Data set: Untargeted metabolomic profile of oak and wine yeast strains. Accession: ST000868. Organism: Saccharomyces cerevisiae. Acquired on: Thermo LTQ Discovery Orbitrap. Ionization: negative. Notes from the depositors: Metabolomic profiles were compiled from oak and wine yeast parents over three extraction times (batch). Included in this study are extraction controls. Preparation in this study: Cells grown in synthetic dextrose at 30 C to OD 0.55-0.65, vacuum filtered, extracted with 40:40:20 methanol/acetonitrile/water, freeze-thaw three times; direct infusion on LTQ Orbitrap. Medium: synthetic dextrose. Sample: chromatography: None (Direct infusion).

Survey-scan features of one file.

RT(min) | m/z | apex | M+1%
0.04 | 163.768 | 1.0e5 | -
0.05 | 654.867 | 2.7e5 | -
0.06 | 163.771 | 9.0e4 | -
0.06 | 163.693 | 8.1e4 | -
0.06 | 654.570 | 7.8e4 | -
0.06 | 163.789 | 7.2e4 | -
0.06 | 72.760 | 5.8e4 | -
0.06 | 654.599 | 8.1e4 | -
0.06 | 321.176 | 3.4e4 | -
0.07 | 654.973 | 5.1e5 | -
0.07 | 654.751 | 2.6e5 | -
0.07 | 72.768 | 6.3e4 | -
0.08 | 163.810 | 7.3e4 | -
0.08 | 655.855 | 4.5e4 | -
0.09 | 96.960 | 6.1e6 | -
0.09 | 654.953 | 3.7e5 | -
0.09 | 326.572 | 2.1e5 | -
0.09 | 163.758 | 8.3e4 | -
0.09 | 654.515 | 7.0e4 | -
0.09 | 72.787 | 6.2e4 | -
0.09 | 72.763 | 5.8e4 | -
0.09 | 131.083 | 5.8e4 | -
0.09 | 216.897 | 5.0e4 | -
0.09 | 72.781 | 4.8e4 | -
0.09 | 72.750 | 3.3e4 | -
0.10 | 655.229 | 3.7e5 | -
0.10 | 655.330 | 3.5e5 | -
0.10 | 314.864 | 1.8e5 | -
0.10 | 216.919 | 4.6e4 | -
0.10 | 485.931 | 4.2e4 | -
0.10 | 396.962 | 3.5e4 | -
0.10 | 195.655 | 3.0e4 | -
0.10 | 194.946 | 3.2e4 | -
0.11 | 199.171 | 7.2e4 | -
0.11 | 326.542 | 5.2e4 | -
0.11 | 292.895 | 4.8e4 | -
0.12 | 281.249 | 1.2e5 | -
0.12 | 163.854 | 8.9e4 | -
0.12 | 336.327 | 5.0e4 | -
0.12 | 326.612 | 4.6e4 | -
